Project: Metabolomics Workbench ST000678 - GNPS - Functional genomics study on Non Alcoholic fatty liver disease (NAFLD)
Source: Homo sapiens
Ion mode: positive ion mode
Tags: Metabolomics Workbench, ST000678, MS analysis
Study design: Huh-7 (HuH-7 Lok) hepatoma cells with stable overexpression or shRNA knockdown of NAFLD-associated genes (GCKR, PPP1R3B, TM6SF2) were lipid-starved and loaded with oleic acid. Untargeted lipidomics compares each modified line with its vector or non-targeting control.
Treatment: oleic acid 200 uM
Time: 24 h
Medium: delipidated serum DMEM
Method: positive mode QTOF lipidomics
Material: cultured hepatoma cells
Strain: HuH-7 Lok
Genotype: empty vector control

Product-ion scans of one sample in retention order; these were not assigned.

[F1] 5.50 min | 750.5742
over 30%: [692.5164]
5 to 30%: [184.0735 / 567.4354 / 691.4289]

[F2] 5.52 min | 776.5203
over 30%: [776.5175]
5 to 30%: [355.0687 / 371.0997 / 593.4506 / 717.4433 / 718.5358 / 445.1179 / 429.0876 / 281.0501 / 741.1959]

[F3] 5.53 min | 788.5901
over 30%: [730.5375]
5 to 30%: [788.5905 / 184.0731]

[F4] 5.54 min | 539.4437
over 30%: [539.4435]
5 to 30%: [261.1153 / 59.0639 / 495.3011 / 88.1128 / 522.3072 / 504.3727]
up to 5%: [59.0698 / 522.3959 / 522.4185]

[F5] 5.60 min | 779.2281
over 30%: [779.2293]
5 to 30%: [744.1959 / 720.4701 / 372.1017 / 373.0993 / 356.0695 / 374.1005 / 184.0690 / 753.5251 / 355.0691]

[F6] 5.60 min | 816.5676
over 30%: [816.5577 / 339.2881 / 363.2875]
5 to 30%: [799.5552 / 758.5635 / 365.3069 / 781.5307 / 337.2766]
up to 5%: [184.0724 / 731.5297]

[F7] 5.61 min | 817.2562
over 30%: [817.2614 / 730.5317]
5 to 30%: [339.2911 / 340.2961 / 363.2895 / 364.2958 / 800.5482 / 219.1755 / 744.4630 / 184.0708]

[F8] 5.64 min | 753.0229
over 30%: [693.4381 / 569.4547 / 694.4483 / 570.4599 / 753.0226]
5 to 30%: [547.4697 / 146.9823 / 548.4884]
up to 5%: [548.4636 / 740.4979]

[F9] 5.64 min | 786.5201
over 30%: [786.5218 / 601.5179]
5 to 30%: [645.4850]
up to 5%: [726.4282 / 184.0731 / 728.5286 / 726.4549 / 385.3479 / 753.5156 / 603.5051]

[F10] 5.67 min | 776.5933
over 30%: [718.5368]
5 to 30%: [184.0717]
up to 5%: [593.4542]

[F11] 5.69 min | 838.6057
over 30%: [780.5507]
5 to 30%: [838.6019 / 184.0723]
up to 5%: [753.5186]

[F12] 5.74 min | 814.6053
over 30%: [756.5522]
5 to 30%: [814.5977 / 184.0724]
up to 5%: [755.4581]

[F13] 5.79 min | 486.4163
over 30%: [469.3875 / 486.4180 / 253.2866 / 353.3059]
5 to 30%: [199.0980 / 85.1024 / 169.1918 / 183.2094 / 71.0889 / 57.0720]

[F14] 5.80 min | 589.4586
over 30%: [59.0649 / 572.4551]
5 to 30%: [420.2657]

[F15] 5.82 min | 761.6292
over 30%: [703.5726]
5 to 30%: [184.0730 / 761.6240]

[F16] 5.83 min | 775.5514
over 30%: [339.2895 / 775.5595]
5 to 30%: [590.5250 / 184.0731]
up to 5%: [718.5398 / 703.5662 / 757.5324 / 739.5425 / 703.5366 / 589.5222]

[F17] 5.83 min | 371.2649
over 30%: [371.2655 / 362.2599 / 162.9462 / 264.2692]
5 to 30%: [259.1905 / 59.0642 / 111.0488 / 129.0523]
up to 5%: [205.1983 / 101.0586]

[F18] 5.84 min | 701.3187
over 30%: [560.4772]
5 to 30%: [559.4773 / 184.0743]

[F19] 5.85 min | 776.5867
over 30%: [776.5781 / 718.5377]
5 to 30%: [184.0725 / 340.2914]
up to 5%: [339.2956 / 706.5488 / 758.5528 / 703.5677]

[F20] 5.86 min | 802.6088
over 30%: [744.5507]
5 to 30%: [184.0732 / 219.1744 / 743.4641]
up to 5%: [619.4699 / 220.1748 / 785.5318]

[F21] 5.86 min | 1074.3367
over 30%: [1074.3226]
5 to 30%: [730.5345 / 706.5352 / 728.5062 / 707.5378 / 729.5435]
up to 5%: [712.5162 / 184.0741 / 728.5490 / 704.5759]

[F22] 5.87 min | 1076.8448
over 30%: [706.5411]
5 to 30%: [707.5319 / 725.5344 / 724.0300 / 728.5362 / 707.5639 / 730.5370 / 184.0787 / 725.5584 / 962.6693]

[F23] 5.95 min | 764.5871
over 30%: [706.5392 / 623.5021]
5 to 30%: [184.0732 / 579.5278]
up to 5%: [337.2744]

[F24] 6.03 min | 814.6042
over 30%: [756.5517]
5 to 30%: [629.5344 / 184.0727]
up to 5%: [754.5430 / 627.5336 / 754.5165]

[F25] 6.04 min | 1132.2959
over 30%: [1132.2994 / 754.5435 / 727.5712]
5 to 30%: [778.5374 / 754.4956 / 778.5639 / 727.5988 / 571.4593 / 732.5626 / 729.5717]

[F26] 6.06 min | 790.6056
over 30%: [732.5516]
5 to 30%: [790.6050 / 184.0730]

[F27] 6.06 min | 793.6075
over 30%: [735.5609]
5 to 30%: [734.5542 / 604.5403 / 184.0731]
up to 5%: [734.4783 / 185.0775 / 186.0793 / 754.5353 / 610.4838]

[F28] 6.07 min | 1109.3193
over 30%: [754.5350 / 732.5543 / 1109.3188]
5 to 30%: [733.5590 / 727.5710 / 705.5956 / 755.5294 / 695.4608 / 571.4756 / 184.0724]

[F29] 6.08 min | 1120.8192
over 30%: [1120.8132 / 754.5315]
5 to 30%: [755.5316 / 695.4602 / 755.5648 / 727.5582 / 728.5938]
up to 5%: [571.4625 / 733.5577 / 727.5753]

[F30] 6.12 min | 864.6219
over 30%: [540.5349 / 522.5251 / 806.5683]
up to 5%: [184.0735 / 733.5632 / 679.5625 / 702.5822 / 284.2934]

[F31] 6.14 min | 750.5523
over 30%: [750.5530 / 742.5439 / 565.5199]
5 to 30%: [720.5457 / 184.0740 / 720.5743 / 721.5055]
up to 5%: [578.5195 / 740.5514 / 597.4603]

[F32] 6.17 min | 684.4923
over 30%: [684.4868 / 363.2885 / 322.2110]
5 to 30%: [543.4685 / 264.2649 / 265.2703 / 666.4755 / 486.2949]
up to 5%: [506.5040 / 506.5453]

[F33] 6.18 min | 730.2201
over 30%: [184.0745]
5 to 30%: [721.5535 / 589.4931 / 589.5209 / 712.5787 / 185.0754 / 588.4935 / 727.5463 / 722.5677 / 720.5450]

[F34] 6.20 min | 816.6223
over 30%: [758.5687]
5 to 30%: [816.6203 / 184.0729]

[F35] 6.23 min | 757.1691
over 30%: [184.0731 / 754.5356 / 733.5558 / 755.5441 / 732.5455]
5 to 30%: [755.4911 / 695.4724 / 571.4584 / 722.4689 / 185.0742]

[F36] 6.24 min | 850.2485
over 30%: [850.2454]
5 to 30%: [355.0711 / 371.1017 / 445.1168 / 815.2175 / 429.0888 / 341.0174 / 281.0505 / 665.5490]
up to 5%: [266.9977]

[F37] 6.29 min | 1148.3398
over 30%: [758.5632 / 780.5514]
5 to 30%: [746.5812 / 768.5522 / 759.5750 / 184.0716 / 781.5489 / 746.5510 / 747.5787 / 784.5970]

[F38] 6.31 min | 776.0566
over 30%: [591.5341 / 770.5719 / 759.5903 / 768.5467 / 776.0486 / 768.5697 / 184.0706]
5 to 30%: [635.5132 / 746.5618 / 758.5832]

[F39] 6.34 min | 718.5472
over 30%: [577.5085]
5 to 30%: [576.5040 / 575.4999]
up to 5%: [184.0722]

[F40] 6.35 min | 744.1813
over 30%: [603.5231 / 602.5114 / 184.0725 / 601.5204 / 601.4995]
5 to 30%: [600.5037 / 575.4979 / 314.2663 / 600.5316 / 315.2686]

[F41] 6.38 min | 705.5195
over 30%: [564.5034 / 705.5143 / 184.0732]
5 to 30%: [563.5004]
up to 5%: [543.5500 / 542.5359 / 525.5416 / 541.5415]

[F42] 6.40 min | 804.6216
over 30%: [746.5684 / 804.6142]
5 to 30%: [184.0726]

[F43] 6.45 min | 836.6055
over 30%: [836.6050]
5 to 30%: [184.0729 / 651.5317]
up to 5%: [185.0763 / 186.0770]

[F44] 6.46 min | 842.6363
over 30%: [784.5842]
5 to 30%: [842.6332 / 184.0726]

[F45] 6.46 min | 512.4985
over 30%: [512.5010 / 494.4947]
5 to 30%: [256.2664 / 238.2517]
up to 5%: [476.4879 / 284.2962 / 274.2700 / 476.4710 / 266.2827 / 228.2266]

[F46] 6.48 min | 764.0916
over 30%: [579.5319 / 623.5069]
5 to 30%: [184.0738 / 625.5109 / 578.5118 / 602.5114 / 721.4762 / 601.5162 / 734.5640 / 721.5093]

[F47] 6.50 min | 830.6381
over 30%: [772.5844]
5 to 30%: [184.0726]
up to 5%: [771.4884]

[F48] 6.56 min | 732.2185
over 30%: [184.0728 / 591.5219]
5 to 30%: [590.5096 / 590.5372 / 589.5137]
up to 5%: [593.3822 / 185.0823 / 124.9988 / 185.0736 / 714.5984]

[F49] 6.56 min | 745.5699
over 30%: [745.5698 / 604.5274]
5 to 30%: [184.0736 / 602.5207 / 603.5250]
up to 5%: [734.5779 / 601.5205]

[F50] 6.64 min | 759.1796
over 30%: [184.0721]
5 to 30%: [185.0764]
up to 5%: [756.5353 / 86.0987 / 166.0693 / 125.0020 / 735.5715 / 618.5061 / 496.3409 / 757.1654]

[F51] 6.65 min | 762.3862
over 30%: [184.0728 / 185.0756]
5 to 30%: [186.0774 / 760.1553 / 124.9998]
up to 5%: [86.0973]

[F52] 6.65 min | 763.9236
over 30%: [184.0733 / 185.0765 / 186.0781]
5 to 30%: [761.1608]
up to 5%: [187.0807 / 124.9997]

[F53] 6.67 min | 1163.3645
over 30%: [1163.3556 / 782.5672 / 783.5695 / 784.5734]
5 to 30%: [760.5795 / 760.6052 / 806.5380 / 724.4933 / 761.5829 / 806.5790]

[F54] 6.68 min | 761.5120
over 30%: [184.0723 / 185.0748]
5 to 30%: [759.1589 / 124.9994]
up to 5%: [86.0971 / 497.3428 / 184.9613 / 578.5188 / 496.3388]

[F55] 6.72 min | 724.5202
over 30%: [724.5215]
5 to 30%: [361.2727 / 364.2608 / 583.5111]
up to 5%: [484.2752 / 266.2824 / 269.2239 / 203.1791 / 279.2675 / 484.2925]

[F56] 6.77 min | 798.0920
over 30%: [184.0723 / 786.5936 / 787.5972]
5 to 30%: [798.0870 / 749.5043 / 625.5141 / 750.5051 / 626.5170]
up to 5%: [504.3445 / 796.0600]

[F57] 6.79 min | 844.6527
over 30%: [786.5975]
5 to 30%: [844.6518 / 184.0722]

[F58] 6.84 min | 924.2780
over 30%: [924.2684]
5 to 30%: [355.0690 / 371.1020 / 429.0906 / 445.1197 / 889.2346 / 341.0175 / 281.0548]
up to 5%: [503.1068 / 519.1482]

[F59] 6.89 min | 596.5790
over 30%: [579.4754 / 561.4623 / 533.4463 / 477.3849 / 309.1685 / 59.0668]
5 to 30%: [291.1727 / 59.0622 / 207.0962 / 283.2305]

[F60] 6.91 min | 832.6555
over 30%: [774.6006]
5 to 30%: [832.6527 / 184.0728]
up to 5%: [604.5383 / 745.5569]

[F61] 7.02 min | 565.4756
over 30%: [547.5241 / 311.2605 / 547.4676]
5 to 30%: [263.2563 / 262.2505 / 283.2274 / 265.2708 / 339.2889 / 529.5060 / 281.2607]

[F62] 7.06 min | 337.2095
over 30%: [59.0632 / 337.2090]
5 to 30%: [279.0886]
up to 5%: [250.2263 / 84.0809]

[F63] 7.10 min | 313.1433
over 30%: [149.0215 / 91.0554 / 313.1434 / 205.0880]
5 to 30%: [239.0733]
up to 5%: [85.1020 / 95.0889]

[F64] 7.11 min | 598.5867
over 30%: [598.5831]
5 to 30%: [534.5358 / 59.0623 / 535.5217 / 553.5535 / 564.3483 / 265.2748 / 563.4651]
up to 5%: [540.5323 / 536.5331]

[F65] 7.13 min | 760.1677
over 30%: [184.0726]
5 to 30%: [619.5557 / 618.5544 / 185.0746]

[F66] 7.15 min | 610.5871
over 30%: [610.5864 / 575.4953]
5 to 30%: [312.2613 / 338.2780 / 313.2638 / 339.2849 / 59.0626 / 593.5183 / 311.2582 / 337.2770]

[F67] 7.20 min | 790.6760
over 30%: [184.0724 / 185.0754]
5 to 30%: [186.0772 / 788.0986 / 124.9995]
up to 5%: [605.5486]

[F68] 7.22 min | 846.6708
over 30%: [788.6147]
5 to 30%: [846.6693 / 184.0727]

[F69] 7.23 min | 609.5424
over 30%: [574.4887 / 312.2617 / 311.2585 / 338.2773]
5 to 30%: [337.2742 / 592.5048 / 340.2940 / 339.2889 / 310.2470 / 309.2415]

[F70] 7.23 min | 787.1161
over 30%: [184.0736]
5 to 30%: [185.0751 / 125.0001]
up to 5%: [769.6512 / 580.5425]

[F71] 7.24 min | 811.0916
over 30%: [184.0733 / 751.5247 / 752.5284 / 627.5327 / 628.5336]
5 to 30%: [811.0997 / 605.5484 / 606.5541 / 789.6213 / 146.9817]

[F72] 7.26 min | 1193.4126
over 30%: [788.6129 / 810.5980]
5 to 30%: [814.6234 / 789.6174 / 184.0729 / 811.6177 / 751.5336]
up to 5%: [627.5496 / 836.6266 / 815.6098]

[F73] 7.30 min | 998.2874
over 30%: [998.2894]
5 to 30%: [371.1000 / 355.0702 / 429.0890 / 445.1202 / 963.2488 / 503.1055 / 341.0169]
up to 5%: [281.0493 / 519.1419]

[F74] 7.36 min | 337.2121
over 30%: [59.0629 / 337.2128]
5 to 30%: [279.0925]
up to 5%: [254.1785 / 194.0885 / 245.2319 / 135.1132 / 84.0811]

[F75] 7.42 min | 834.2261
over 30%: [371.1024 / 355.0690 / 651.5672 / 429.0955 / 445.1181 / 775.5688]
5 to 30%: [775.5173 / 341.0208 / 281.0546 / 651.5217]

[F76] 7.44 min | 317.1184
over 30%: [256.9617 / 275.1603 / 300.1907]
5 to 30%: [300.1503 / 246.2248 / 98.9754 / 149.0600]

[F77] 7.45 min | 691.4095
over 30%: [413.2651 / 691.4131]
5 to 30%: [301.1411]
up to 5%: [590.4951 / 589.4962 / 590.4720]

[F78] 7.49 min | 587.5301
over 30%: [552.4945 / 587.5330]
5 to 30%: [315.2821 / 314.2746 / 313.2680 / 316.2835 / 312.2583 / 570.5046 / 551.4811 / 287.2469]

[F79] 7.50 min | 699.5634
over 30%: [637.4963 / 617.5196 / 59.0625 / 617.4941 / 579.5330 / 682.5131]
5 to 30%: [591.3986 / 601.5398 / 637.5347 / 601.5052]

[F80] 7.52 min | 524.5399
over 30%: [524.5424 / 268.3013]
5 to 30%: [506.5246 / 256.2623 / 286.3187 / 506.5462]
up to 5%: [507.4386 / 451.3368 / 69.0741]

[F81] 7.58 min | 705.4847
over 30%: [607.3846 / 564.5374 / 495.2614 / 663.4506 / 313.2725 / 184.0732 / 393.3021 / 392.2967 / 551.3171]
5 to 30%: [314.2912]

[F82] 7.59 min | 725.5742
over 30%: [665.4574]
5 to 30%: [609.3929 / 664.4553 / 608.3910 / 553.3411 / 552.3286 / 725.5807 / 497.2719]
up to 5%: [496.2621 / 553.3171]

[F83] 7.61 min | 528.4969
over 30%: [309.2781 / 528.4972 / 511.4672]
5 to 30%: [371.3116 / 265.2531]
up to 5%: [247.2384]

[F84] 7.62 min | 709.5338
over 30%: [664.4536 / 608.3911]
5 to 30%: [552.3283 / 496.2657 / 495.2651 / 551.3315 / 607.3880 / 663.4553]
up to 5%: [439.1979 / 440.2124]

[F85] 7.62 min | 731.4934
over 30%: [731.4867]
5 to 30%: [339.2875 / 340.2913 / 590.5582 / 392.2862 / 393.2930 / 663.4639 / 69.0457]
up to 5%: [713.5608 / 184.0725]

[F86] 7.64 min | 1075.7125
over 30%: [685.4311 / 1075.7052]
5 to 30%: [413.2647]
up to 5%: [355.0708 / 371.0970]

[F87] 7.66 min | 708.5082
over 30%: [708.5088 / 663.4514 / 607.3878]
5 to 30%: [551.3262 / 495.2666]
up to 5%: [439.2046]

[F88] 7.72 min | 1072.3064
over 30%: [1072.3068]
5 to 30%: [355.0687 / 371.0998 / 1037.2671 / 429.0888 / 445.1194]
up to 5%: [503.1058 / 341.0169 / 281.0494 / 665.4589]

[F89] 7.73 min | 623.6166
over 30%: [623.6168]
5 to 30%: [588.5046 / 59.0637 / 314.2797 / 606.5297 / 565.5578]
up to 5%: [299.2563 / 313.2770 / 328.3000 / 300.2530]

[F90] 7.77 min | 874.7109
over 30%: [816.6431 / 874.7003]
5 to 30%: [575.4980 / 603.5335 / 184.0734]
up to 5%: [733.6130]

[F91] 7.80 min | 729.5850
over 30%: [729.5803]
5 to 30%: [669.4775 / 669.4419 / 59.0646 / 495.2643]
up to 5%: [712.4786 / 688.4566 / 712.4503 / 688.4842]

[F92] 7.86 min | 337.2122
over 30%: [59.0629 / 337.2109]
up to 5%: [279.0972]

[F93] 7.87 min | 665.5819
over 30%: [665.5813 / 609.3931 / 553.3347]
5 to 30%: [497.2745 / 496.2661 / 648.5627 / 552.3307 / 630.5427 / 440.2034 / 608.3870]

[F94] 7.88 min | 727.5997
over 30%: [667.4836 / 727.5961 / 686.4365]
5 to 30%: [607.4591 / 642.5160 / 295.1966 / 59.0633]
up to 5%: [685.4576 / 686.4908 / 369.2398]

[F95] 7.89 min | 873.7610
over 30%: [815.7030 / 873.7610]
5 to 30%: [786.6040 / 688.6262 / 814.6058 / 184.0733 / 813.4409 / 602.5176 / 574.4901]
up to 5%: [813.6534]

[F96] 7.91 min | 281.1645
over 30%: [151.0280 / 150.0263 / 149.0228 / 281.1677]
5 to 30%: [207.0912 / 206.0920]
up to 5%: [122.0318 / 121.0317 / 123.0328]

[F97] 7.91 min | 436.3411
over 30%: [391.2867 / 149.0233]
5 to 30%: [279.1591 / 167.0335 / 376.2780 / 261.0525 / 261.1520 / 419.3089]
up to 5%: [264.9652 / 113.1367]

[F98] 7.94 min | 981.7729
over 30%: [413.2668 / 981.7767 / 591.4988]
5 to 30%: [921.6449 / 894.7132]
up to 5%: [921.5903 / 413.3008]

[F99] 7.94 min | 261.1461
over 30%: [98.9770]
5 to 30%: [201.0249 / 178.0567 / 158.9942 / 141.0004 / 244.1151 / 226.1124 / 159.9968]

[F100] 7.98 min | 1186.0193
over 30%: [617.5070]
5 to 30%: [591.4938 / 1186.0311]
up to 5%: [616.5476]

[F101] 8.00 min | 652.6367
over 30%: [652.6307 / 617.5413 / 381.2972]
5 to 30%: [353.2726 / 635.5601 / 634.6111 / 340.2910 / 352.2920 / 59.0632 / 339.2935]

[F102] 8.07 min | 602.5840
over 30%: [602.5768 / 567.5243]
5 to 30%: [236.2359 / 262.2512 / 328.2912 / 314.2744 / 329.2964 / 584.5785]
up to 5%: [315.2801 / 327.2842]

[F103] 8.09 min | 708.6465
over 30%: [708.6429 / 88.1130]
5 to 30%: [663.4597 / 607.3798 / 648.5046 / 495.2742]
up to 5%: [88.0775 / 551.3129 / 495.2480 / 648.4537]

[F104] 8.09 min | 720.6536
over 30%: [660.4933 / 720.6445 / 321.2109 / 322.2118]
5 to 30%: [100.1126 / 659.4939 / 378.2420 / 377.2344 / 685.5623 / 184.0715]

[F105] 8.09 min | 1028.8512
over 30%: [638.5717 / 391.2820 / 603.5275 / 1028.8429]
5 to 30%: [339.2877 / 621.5518 / 149.0232]
up to 5%: [279.1593 / 408.3173 / 313.2766]

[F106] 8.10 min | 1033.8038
over 30%: [643.5273 / 1033.7983 / 413.2646]

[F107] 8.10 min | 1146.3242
over 30%: [1146.3267]
5 to 30%: [355.0710 / 1111.2877 / 371.1005 / 429.0857 / 445.1199]
up to 5%: [503.1088 / 341.0175 / 281.0485 / 519.1354]

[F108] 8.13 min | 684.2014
over 30%: [684.2020]
5 to 30%: [429.0882 / 341.0164 / 355.0699]
up to 5%: [221.0838 / 281.0518 / 207.0309 / 400.9816 / 266.9973 / 295.1028]

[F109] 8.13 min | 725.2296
over 30%: [643.5247 / 725.2278]
5 to 30%: [665.4861]
up to 5%: [665.4517 / 59.0625 / 413.2681 / 665.5317 / 667.5320]

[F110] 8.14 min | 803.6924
over 30%: [803.6923]
5 to 30%: [413.2637 / 184.0731]
up to 5%: [743.4955 / 743.5191 / 185.0758]

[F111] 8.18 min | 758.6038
over 30%: [758.5942]
5 to 30%: [339.2886 / 420.3222 / 184.0720]
up to 5%: [617.5757 / 311.2563 / 448.3567 / 617.6050 / 335.3289 / 322.3550]

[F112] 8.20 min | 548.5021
over 30%: [475.4152 / 548.5075 / 419.3520 / 149.0595]
5 to 30%: [167.0704 / 107.0500 / 531.4770]
up to 5%: [163.1113 / 205.1211 / 219.1841]

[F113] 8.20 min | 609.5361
over 30%: [591.5322 / 591.5868 / 327.2893]
5 to 30%: [339.2885 / 251.2603 / 250.2493 / 355.3271]
up to 5%: [253.2488 / 250.2604 / 313.2774]

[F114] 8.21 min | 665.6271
over 30%: [630.5534 / 340.2932 / 339.2896 / 366.3087]
5 to 30%: [365.3058 / 648.5652]
up to 5%: [629.5496]

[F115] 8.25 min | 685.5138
over 30%: [685.5164]
up to 5%: [430.0927 / 342.0192 / 429.0846 / 341.0211 / 356.0692 / 355.0710 / 430.0735 / 207.0343 / 221.0833]

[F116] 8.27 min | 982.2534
over 30%: [982.2613]
5 to 30%: [371.1021 / 355.0711 / 445.1195 / 429.0876]
up to 5%: [341.0147 / 281.0498 / 519.1514 / 297.0803 / 266.9977]

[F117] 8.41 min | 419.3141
over 30%: [419.3106 / 149.0214]
5 to 30%: [71.0881 / 275.1732 / 293.1771 / 336.1839 / 127.1515 / 127.1462]
up to 5%: [359.0648 / 301.1354]

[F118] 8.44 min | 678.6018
over 30%: [643.5648 / 678.5967]
5 to 30%: [661.5728 / 327.2891 / 339.2889 / 391.3188 / 353.3025 / 379.3215 / 365.3053]
up to 5%: [341.3070]
